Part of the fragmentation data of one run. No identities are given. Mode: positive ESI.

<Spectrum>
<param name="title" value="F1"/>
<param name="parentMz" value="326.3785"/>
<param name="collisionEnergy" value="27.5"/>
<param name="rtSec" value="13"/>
<productMz>51.9980 59.0500 80.9485 97.0078 98.9848 117.0913 150.9633 159.0418 164.9208 174.9926 201.9050 212.9723 238.9513 326.3786</productMz>
<RelativeIntensity>0.01 0.02 0.02 0.04 0.16 0.02 0.01 0.04 0.03 0.03 0.01 0.02 0.01 1.00</RelativeIntensity>
</Spectrum>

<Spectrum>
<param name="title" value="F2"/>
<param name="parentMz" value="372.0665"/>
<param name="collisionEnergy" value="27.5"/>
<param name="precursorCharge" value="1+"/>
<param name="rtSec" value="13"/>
<productMz>62.9076 64.9049 90.9774 97.0066 98.9848 121.9998 138.0504 139.1348 174.9928 231.8677 238.9752 242.8799 327.0777</productMz>
<RelativeIntensity>0.29 0.32 0.35 1.00 0.74 0.33 0.38 0.34 0.83 0.33 0.34 0.30 0.44</RelativeIntensity>
</Spectrum>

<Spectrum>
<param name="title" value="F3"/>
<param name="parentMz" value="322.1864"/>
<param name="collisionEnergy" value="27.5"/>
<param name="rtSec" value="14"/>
<productMz>66.0168 74.0786 88.9374 97.0057 97.0090 107.9673 122.1178 160.1122 187.0967 258.0972</productMz>
<RelativeIntensity>1.00 0.07 0.08 0.20 0.18 0.13 0.07 0.08 0.24 0.08</RelativeIntensity>
</Spectrum>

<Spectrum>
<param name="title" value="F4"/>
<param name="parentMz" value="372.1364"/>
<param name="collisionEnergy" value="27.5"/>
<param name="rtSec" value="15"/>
<productMz>57.9753 66.0363 66.0382 84.8929 90.9774 97.0059 97.0091 98.9848 105.0493 124.9859 174.9925 208.1999 287.7284 311.0096 317.1773 327.0778 336.2184</productMz>
<RelativeIntensity>0.11 0.20 1.00 0.10 0.23 0.25 0.25 0.25 0.10 0.11 0.22 0.10 0.11 0.10 0.10 0.17 0.10</RelativeIntensity>
</Spectrum>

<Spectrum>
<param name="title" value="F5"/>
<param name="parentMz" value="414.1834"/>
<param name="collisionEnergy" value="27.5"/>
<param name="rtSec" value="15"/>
<productMz>80.9485 97.0076 108.0720 122.8712 130.1235 161.9264 164.9212 261.9883 298.8776 301.7365 327.0790</productMz>
<RelativeIntensity>0.81 1.00 0.36 0.37 0.38 0.42 0.69 0.40 0.45 0.42 0.70</RelativeIntensity>
</Spectrum>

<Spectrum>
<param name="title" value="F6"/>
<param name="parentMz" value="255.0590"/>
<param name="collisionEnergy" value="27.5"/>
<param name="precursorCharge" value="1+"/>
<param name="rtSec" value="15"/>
<productMz>70.0740 80.9484 81.0704 85.0653 95.0861 97.0059 97.0091 109.1016 111.0898 123.1173 128.9537 130.9447 135.1172 143.9879 173.2107 173.2180 195.1382 237.1853 255.0594</productMz>
<RelativeIntensity>0.15 0.19 0.15 0.16 0.33 0.32 0.29 0.18 0.31 0.22 0.27 0.13 0.20 0.15 0.17 0.16 0.34 0.24 1.00</RelativeIntensity>
</Spectrum>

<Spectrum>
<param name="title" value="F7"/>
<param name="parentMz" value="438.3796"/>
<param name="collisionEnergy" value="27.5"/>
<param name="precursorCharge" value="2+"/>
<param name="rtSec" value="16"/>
<productMz>65.9838 65.9857 83.1534 89.0604 90.9771 97.0065 102.6099 107.9676 110.7941 126.8939 133.0862 149.1174 151.0965 158.9645 159.2178 161.9914 164.9209 177.1131 232.9087 236.1279 236.1402 239.1492 250.8385 311.7333 317.6650 318.1621 321.9343 367.8846 410.2394 463.3625 478.4345 565.9415 597.5604 635.9386 681.1796 737.7518</productMz>
<RelativeIntensity>0.14 0.71 0.07 0.50 0.11 0.23 0.07 0.12 0.07 0.07 1.00 0.13 0.16 0.12 0.07 0.07 0.35 0.16 0.10 0.07 0.07 0.86 0.08 0.07 0.07 0.08 0.08 0.07 0.07 0.08 0.07 0.09 0.08 0.08 0.08 0.09</RelativeIntensity>
</Spectrum>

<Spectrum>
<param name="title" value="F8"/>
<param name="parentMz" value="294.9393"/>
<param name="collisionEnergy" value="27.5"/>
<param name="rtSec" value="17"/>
<productMz>80.9486 90.9773 96.9224 97.0057 97.0089 158.9643 164.9209 226.8912 244.9020 286.9497</productMz>
<RelativeIntensity>0.37 1.00 0.04 0.06 0.06 0.34 0.57 0.07 0.05 0.04</RelativeIntensity>
</Spectrum>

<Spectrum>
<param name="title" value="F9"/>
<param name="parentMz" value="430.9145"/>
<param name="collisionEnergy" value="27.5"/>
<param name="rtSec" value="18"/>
<productMz>65.9277 65.9297 80.9486 90.9773 97.0059 97.0091 158.9645 164.9209 226.9517 294.8790 327.3112 346.0077 367.7209 373.3038 409.2233</productMz>
<RelativeIntensity>0.26 0.42 0.29 1.00 0.14 0.13 0.81 0.36 0.37 0.60 0.05 0.06 0.06 0.05 0.05</RelativeIntensity>
</Spectrum>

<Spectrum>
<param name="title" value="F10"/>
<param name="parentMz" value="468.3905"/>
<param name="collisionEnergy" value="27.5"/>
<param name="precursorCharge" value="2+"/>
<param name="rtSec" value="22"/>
<productMz>65.7855 85.4662 89.0605 90.9773 91.7534 97.0009 97.0052 97.0083 106.3609 112.8142 122.0642 128.9534 133.0863 149.3243 164.9208 177.1127 194.9364 239.1486 283.1754 305.9770 314.3712 337.1125 354.9029 492.3257</productMz>
<RelativeIntensity>1.00 0.06 0.44 0.07 0.06 0.06 0.14 0.25 0.06 0.06 0.06 0.07 0.36 0.07 0.08 0.15 0.07 0.07 0.27 0.06 0.06 0.06 0.13 0.07</RelativeIntensity>
</Spectrum>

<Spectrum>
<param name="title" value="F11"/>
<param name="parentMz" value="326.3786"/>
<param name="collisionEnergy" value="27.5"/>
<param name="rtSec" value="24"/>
<productMz>59.0499 65.8869 78.0913 78.9041 80.9486 97.0063 98.9847 159.0421 163.8749 164.9207 174.9922 212.9728 215.8849 304.1679 326.3787</productMz>
<RelativeIntensity>0.04 0.16 0.01 0.01 0.02 0.04 0.15 0.03 0.01 0.02 0.04 0.02 0.01 0.01 1.00</RelativeIntensity>
</Spectrum>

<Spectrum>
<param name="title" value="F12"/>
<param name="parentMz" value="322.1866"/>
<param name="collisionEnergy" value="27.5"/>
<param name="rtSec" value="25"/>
<productMz>57.9882 65.9873 65.9889 87.8775 89.0341 89.0605 97.0073 107.9673 143.1315 157.0498 161.8595 180.8953 207.1054 214.9719 276.2567</productMz>
<RelativeIntensity>0.08 0.14 1.00 0.07 0.07 0.12 0.31 0.10 0.08 0.12 0.07 0.09 0.08 0.08 0.08</RelativeIntensity>
</Spectrum>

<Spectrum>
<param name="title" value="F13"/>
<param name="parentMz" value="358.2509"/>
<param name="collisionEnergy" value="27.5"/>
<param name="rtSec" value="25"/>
<productMz>90.9772 91.0549 97.0073 149.0238 164.9210 170.1946 215.0834 222.8795 230.0692 246.9290 296.8037 322.6880</productMz>
<RelativeIntensity>0.22 1.00 0.48 0.49 0.71 0.15 0.54 0.28 0.14 0.29 0.17 0.14</RelativeIntensity>
</Spectrum>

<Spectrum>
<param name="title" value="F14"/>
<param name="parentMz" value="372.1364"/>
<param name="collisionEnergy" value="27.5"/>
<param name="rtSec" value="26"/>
<productMz>65.9203 65.9222 90.9771 97.0059 98.9847 129.9712 174.9927 277.0105 327.0780</productMz>
<RelativeIntensity>1.00 0.44 0.21 0.38 0.21 0.10 0.28 0.12 0.36</RelativeIntensity>
</Spectrum>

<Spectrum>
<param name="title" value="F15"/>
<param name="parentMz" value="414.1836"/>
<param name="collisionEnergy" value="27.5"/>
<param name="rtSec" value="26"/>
<productMz>55.8994 66.0412 69.9317 80.9489 90.9773 97.0083 119.8932 147.0667 159.0358 164.9209 327.0789 331.8109 388.1631</productMz>
<RelativeIntensity>0.08 1.00 0.11 0.11 0.21 0.32 0.09 0.09 0.08 0.24 0.32 0.11 0.10</RelativeIntensity>
</Spectrum>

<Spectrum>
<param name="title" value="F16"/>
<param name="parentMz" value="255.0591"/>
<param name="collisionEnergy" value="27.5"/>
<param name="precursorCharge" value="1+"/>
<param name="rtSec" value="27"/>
<productMz>54.0140 57.0708 80.9486 81.0706 85.0657 95.0862 97.0075 98.9848 111.0806 123.1174 128.9538 164.0952 195.1380 255.0592</productMz>
<RelativeIntensity>0.17 0.23 0.26 0.20 0.16 0.18 0.62 0.26 0.26 0.28 0.26 0.19 0.40 1.00</RelativeIntensity>
</Spectrum>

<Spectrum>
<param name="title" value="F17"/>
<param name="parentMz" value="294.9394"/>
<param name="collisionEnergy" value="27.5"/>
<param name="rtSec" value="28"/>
<productMz>59.0499 80.9486 90.9773 96.9223 97.0067 158.9644 164.9208 226.8913 244.9020 286.9494</productMz>
<RelativeIntensity>0.04 0.40 1.00 0.03 0.06 0.31 0.78 0.04 0.04 0.09</RelativeIntensity>
</Spectrum>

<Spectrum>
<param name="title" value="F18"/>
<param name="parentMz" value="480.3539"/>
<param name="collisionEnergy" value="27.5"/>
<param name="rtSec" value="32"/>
<productMz>90.9772 97.0070 123.0917 140.0383 148.9005 158.9982 164.9205 168.1316 333.8130 361.3461</productMz>
<RelativeIntensity>0.35 1.00 0.30 0.32 0.45 0.32 0.37 0.32 0.34 0.36</RelativeIntensity>
</Spectrum>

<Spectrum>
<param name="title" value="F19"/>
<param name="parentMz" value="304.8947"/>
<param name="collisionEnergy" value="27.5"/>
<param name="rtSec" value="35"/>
<productMz>90.9773 97.0084</productMz>
<RelativeIntensity>1.00 0.04</RelativeIntensity>
</Spectrum>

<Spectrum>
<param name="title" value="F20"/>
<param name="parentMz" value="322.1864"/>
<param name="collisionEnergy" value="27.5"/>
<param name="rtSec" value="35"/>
<productMz>65.9895 65.9915 92.1070 97.0062 107.9674 151.0067 187.0968 194.1006 235.2289 320.2778</productMz>
<RelativeIntensity>0.57 1.00 0.11 0.30 0.24 0.14 0.35 0.13 0.13 0.12</RelativeIntensity>
</Spectrum>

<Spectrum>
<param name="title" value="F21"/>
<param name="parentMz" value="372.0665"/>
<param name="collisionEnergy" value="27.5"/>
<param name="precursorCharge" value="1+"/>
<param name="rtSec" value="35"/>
<productMz>97.0077 98.9848 122.8927 129.8734 174.9922 217.0019 224.1114 244.0679 327.0772</productMz>
<RelativeIntensity>1.00 0.77 0.27 0.26 0.45 0.28 0.36 0.30 0.44</RelativeIntensity>
</Spectrum>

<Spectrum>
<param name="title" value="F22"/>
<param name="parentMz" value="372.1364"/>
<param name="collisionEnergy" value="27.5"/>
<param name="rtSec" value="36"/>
<productMz>56.0706 73.0292 90.0031 90.9773 97.0079 98.9848 174.9925 188.2076 278.2231 278.9168 311.0521 327.0780</productMz>
<RelativeIntensity>0.38 0.36 0.29 0.86 1.00 0.61 0.47 0.34 0.35 0.32 0.35 0.46</RelativeIntensity>
</Spectrum>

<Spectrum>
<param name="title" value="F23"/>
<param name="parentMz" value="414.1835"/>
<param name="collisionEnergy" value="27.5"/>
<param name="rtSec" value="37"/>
<productMz>69.0317 80.9484 82.9455 90.9772 97.0059 97.0091 131.9566 164.9207 282.2202 327.0779</productMz>
<RelativeIntensity>0.35 0.44 0.38 1.00 0.65 0.70 0.36 0.69 0.39 0.73</RelativeIntensity>
</Spectrum>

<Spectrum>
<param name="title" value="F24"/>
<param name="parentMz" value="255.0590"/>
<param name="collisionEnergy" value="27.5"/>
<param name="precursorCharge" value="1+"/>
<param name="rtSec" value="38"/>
<productMz>51.9347 66.9101 76.1085 83.0861 95.0861 97.0078 98.9847 99.0811 128.9536 132.8368 135.1175 145.1021 160.2052 195.1386 255.0592</productMz>
<RelativeIntensity>0.13 0.15 0.17 0.15 0.31 0.49 0.28 0.20 0.26 0.16 0.18 0.18 0.17 0.35 1.00</RelativeIntensity>
</Spectrum>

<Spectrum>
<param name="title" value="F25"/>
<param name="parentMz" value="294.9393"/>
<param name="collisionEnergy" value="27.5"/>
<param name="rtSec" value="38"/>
<productMz>66.0327 66.0346 80.9486 90.9773 96.9224 97.0064 158.9644 164.9209 226.8908 244.9018 286.9496</productMz>
<RelativeIntensity>0.06 0.25 0.29 1.00 0.06 0.09 0.30 0.59 0.06 0.07 0.06</RelativeIntensity>
</Spectrum>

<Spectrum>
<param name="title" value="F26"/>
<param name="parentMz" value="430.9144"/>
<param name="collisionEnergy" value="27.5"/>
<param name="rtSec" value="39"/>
<productMz>62.9971 64.8914 66.0655 80.9486 90.9773 96.9935 97.0078 99.0202 102.8660 109.0939 158.9643 164.9210 201.1042 226.9518 236.1260 236.3001 294.8788 294.9017 302.6896 353.9344 355.7226 377.9944 394.7103</productMz>
<RelativeIntensity>0.05 0.05 0.52 0.23 1.00 0.06 0.20 0.06 0.06 0.05 0.95 0.31 0.06 0.58 0.05 0.06 0.49 0.05 0.06 0.05 0.05 0.06 0.06</RelativeIntensity>
</Spectrum>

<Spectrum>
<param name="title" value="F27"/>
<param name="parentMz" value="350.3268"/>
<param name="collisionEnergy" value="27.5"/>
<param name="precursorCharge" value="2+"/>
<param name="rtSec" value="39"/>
<productMz>51.4119 52.4143 54.5003 65.9322 76.5351 80.9485 81.6048 89.0604 90.9772 97.0084 107.0705 107.2632 108.7910 109.6755 133.0863 150.4612 151.0968 164.9208 165.6328 211.9983 239.0276 259.4398 321.8597 479.8505 523.8711 598.5001 674.4987</productMz>
<RelativeIntensity>0.07 0.09 0.08 1.00 0.08 0.10 0.07 0.31 0.29 0.27 0.09 0.07 0.08 0.08 0.10 0.09 0.68 0.22 0.07 0.09 0.09 0.08 0.09 0.09 0.10 0.09 0.11</RelativeIntensity>
</Spectrum>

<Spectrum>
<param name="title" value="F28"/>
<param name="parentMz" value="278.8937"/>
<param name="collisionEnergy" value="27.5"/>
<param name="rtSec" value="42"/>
<productMz>57.0708 80.9486 90.9773 97.0065 101.0603 149.0237 164.9209 167.0346 191.0705 209.0812</productMz>
<RelativeIntensity>0.24 0.62 0.06 0.04 0.06 1.00 0.10 0.05 0.15 0.20</RelativeIntensity>
</Spectrum>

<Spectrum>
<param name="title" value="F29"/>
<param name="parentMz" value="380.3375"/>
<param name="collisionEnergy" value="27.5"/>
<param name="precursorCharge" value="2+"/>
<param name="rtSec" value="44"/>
<productMz>63.5992 64.7307 66.2459 66.2478 77.8417 80.9486 84.7755 88.4767 89.0604 90.9773 95.3418 97.0058 97.0090 97.2226 102.1283 111.6445 114.7361 133.0861 144.6203 195.1230 258.3608 312.5491 418.0213 559.1176 740.2471</productMz>
<RelativeIntensity>0.18 0.15 1.00 0.30 0.15 1.00 0.14 0.16 0.44 0.19 0.14 0.36 0.29 0.16 0.20 0.14 0.15 0.32 0.20 0.88 0.15 0.16 0.17 0.20 0.17</RelativeIntensity>
</Spectrum>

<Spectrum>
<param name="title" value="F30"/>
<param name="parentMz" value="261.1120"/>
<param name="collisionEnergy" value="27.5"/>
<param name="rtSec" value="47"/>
<productMz>129.0525 217.0855 217.1049 243.1015 261.1124</productMz>
<RelativeIntensity>0.01 0.01 0.04 0.14 1.00</RelativeIntensity>
</Spectrum>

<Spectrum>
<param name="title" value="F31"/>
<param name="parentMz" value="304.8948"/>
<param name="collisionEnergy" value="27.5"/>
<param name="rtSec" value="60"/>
<productMz>70.0355 90.9773 95.0543 97.0086 154.9983 157.0503 160.0971 185.0812 208.1472 208.9638 222.1708 262.9746 278.7820 280.0529 295.3298 296.1179</productMz>
<RelativeIntensity>0.40 0.98 0.42 0.79 0.43 0.49 1.00 0.56 0.42 0.52 0.44 0.40 0.43 0.48 0.45 0.52</RelativeIntensity>
</Spectrum>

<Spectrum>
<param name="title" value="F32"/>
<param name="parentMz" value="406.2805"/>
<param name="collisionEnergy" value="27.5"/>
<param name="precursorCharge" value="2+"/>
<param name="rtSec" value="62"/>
<productMz>56.5856 66.1411 66.1431 78.4941 80.9486 82.2258 86.1021 96.9225 97.0066 97.0095 119.7632 150.4766 164.9211 185.0815 222.8799 244.5734 269.5414 326.1854 758.1400</productMz>
<RelativeIntensity>0.11 1.00 0.25 0.13 0.29 0.11 0.12 0.14 0.39 0.11 0.11 0.13 0.78 0.31 0.51 0.13 0.11 0.11 0.14</RelativeIntensity>
</Spectrum>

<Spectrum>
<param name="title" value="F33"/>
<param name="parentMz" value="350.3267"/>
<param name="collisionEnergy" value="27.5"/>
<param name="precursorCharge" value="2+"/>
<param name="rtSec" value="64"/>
<productMz>52.0321 52.9596 57.0708 57.2766 65.6530 65.6549 71.0862 79.9996 80.9485 82.9456 89.0603 97.0063 97.0097 98.5961 122.6894 131.5045 133.0862 136.1318 151.0968 164.9207 181.3340 187.3611 219.1749 235.1826 235.7811 410.4539 482.1206 620.4167</productMz>
<RelativeIntensity>0.06 0.06 0.14 0.07 0.36 0.74 0.08 0.06 0.21 0.07 0.49 0.28 0.11 0.07 0.07 0.07 0.20 0.07 1.00 0.43 0.06 0.06 0.12 0.07 0.06 0.06 0.07 0.06</RelativeIntensity>
</Spectrum>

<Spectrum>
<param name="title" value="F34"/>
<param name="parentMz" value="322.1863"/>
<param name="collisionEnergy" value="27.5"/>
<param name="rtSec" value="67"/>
<productMz>58.0660 80.9487 97.0057 97.0087 157.0496 167.0812 187.0970 214.2006</productMz>
<RelativeIntensity>0.16 1.00 0.35 0.37 0.21 0.17 0.47 0.19</RelativeIntensity>
</Spectrum>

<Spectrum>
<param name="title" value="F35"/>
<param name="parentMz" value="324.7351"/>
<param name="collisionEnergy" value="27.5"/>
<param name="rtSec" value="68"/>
<productMz>59.0500 80.9486 82.9456 86.0257 96.9225 97.0056 97.0086 101.0602 138.9070 149.0237 152.0144 160.8963 170.0660 219.1750 251.1282 279.1233 279.1957 285.2090 296.0251</productMz>
<RelativeIntensity>0.04 1.00 0.26 0.04 0.10 0.09 0.09 0.10 0.08 0.16 0.05 0.05 0.05 0.11 0.06 0.38 0.07 0.05 0.06</RelativeIntensity>
</Spectrum>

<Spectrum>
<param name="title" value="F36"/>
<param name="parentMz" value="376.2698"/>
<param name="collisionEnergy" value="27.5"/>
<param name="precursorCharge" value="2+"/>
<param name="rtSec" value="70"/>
<productMz>54.9728 66.0040 80.9485 95.3007 96.2311 97.0059 97.0091 118.2336 161.3335 164.9207 211.0961 223.3033 223.4400 228.2544 267.1604 293.3163 356.0733 558.0422 616.2623 670.0239</productMz>
<RelativeIntensity>0.09 1.00 0.33 0.08 0.08 0.19 0.13 0.08 0.08 0.24 0.08 0.08 0.08 0.07 0.11 0.08 0.09 0.09 0.10 0.09</RelativeIntensity>
</Spectrum>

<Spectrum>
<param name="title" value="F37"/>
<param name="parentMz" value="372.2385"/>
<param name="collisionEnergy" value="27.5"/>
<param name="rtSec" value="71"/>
<productMz>57.0707 64.0348 80.9486 82.9457 97.0069 98.9848 138.9069 195.1389 198.8624 207.1021 225.1131 225.1858 253.1079 291.1606 327.0767</productMz>
<RelativeIntensity>0.52 0.19 1.00 0.41 0.33 0.44 0.35 0.18 0.17 0.31 0.20 0.17 0.41 0.17 0.27</RelativeIntensity>
</Spectrum>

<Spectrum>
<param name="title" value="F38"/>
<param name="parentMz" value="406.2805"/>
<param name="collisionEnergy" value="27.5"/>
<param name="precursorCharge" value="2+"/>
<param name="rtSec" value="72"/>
<productMz>56.8168 62.3341 63.2016 65.8128 80.9486 82.9457 96.9225 97.0057 97.0089 122.1313 142.9317 144.1556 164.9209 185.0812 190.6624 222.8797 227.8433 245.9434 259.1541 277.8446 354.5594 442.5080 540.4150 543.6041 580.0197 587.9567 626.1570</productMz>
<RelativeIntensity>0.06 0.07 0.06 1.00 0.29 0.07 0.07 0.16 0.19 0.08 0.07 0.07 0.64 0.22 0.08 0.28 0.07 0.07 0.11 0.06 0.08 0.07 0.07 0.07 0.07 0.08 0.07</RelativeIntensity>
</Spectrum>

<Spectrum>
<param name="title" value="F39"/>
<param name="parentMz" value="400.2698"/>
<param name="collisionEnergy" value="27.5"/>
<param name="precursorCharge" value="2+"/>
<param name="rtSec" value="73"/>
<productMz>59.5303 60.5399 66.4485 66.4504 73.0291 77.2904 79.9881 80.9486 85.9267 87.5247 88.3359 89.9675 90.7556 96.9224 97.0072 112.3058 128.1064 133.6790 164.9207 193.0239 222.8797 224.8767 281.2489 284.8493 363.6849 460.4197 472.4655 595.0636 597.8127 678.9330</productMz>
<RelativeIntensity>0.14 0.13 0.25 1.00 0.17 0.14 0.14 0.40 0.13 0.12 0.12 0.12 0.13 0.28 0.42 0.15 0.13 0.18 0.34 0.14 0.20 0.19 0.15 0.32 0.14 0.15 0.17 0.15 0.16 0.15</RelativeIntensity>
</Spectrum>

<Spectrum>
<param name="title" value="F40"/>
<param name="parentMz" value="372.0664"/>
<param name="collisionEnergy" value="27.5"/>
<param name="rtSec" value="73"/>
<productMz>50.9974 57.0708 66.0653 79.9531 80.9486 82.9456 97.0070 98.9849 108.8617 115.8396 126.8652 194.0757 225.1127 225.8671 253.1076 309.1715 340.1107</productMz>
<RelativeIntensity>0.08 0.14 1.00 0.09 0.32 0.14 0.32 0.26 0.08 0.08 0.09 0.08 0.10 0.11 0.35 0.11 0.09</RelativeIntensity>
</Spectrum>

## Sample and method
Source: Homo sapiens
Acquired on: Thermo Q Exactive Orbitrap
Study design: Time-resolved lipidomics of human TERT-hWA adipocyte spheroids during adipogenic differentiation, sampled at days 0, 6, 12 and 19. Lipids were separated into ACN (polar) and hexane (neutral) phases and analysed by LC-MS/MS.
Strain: TERT-hWA
Treatment: adipogenic differentiation cocktail
Extract: hexane phase
Method: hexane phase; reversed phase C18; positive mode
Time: day 19
Material: Adipocyte spheroids
Dataset: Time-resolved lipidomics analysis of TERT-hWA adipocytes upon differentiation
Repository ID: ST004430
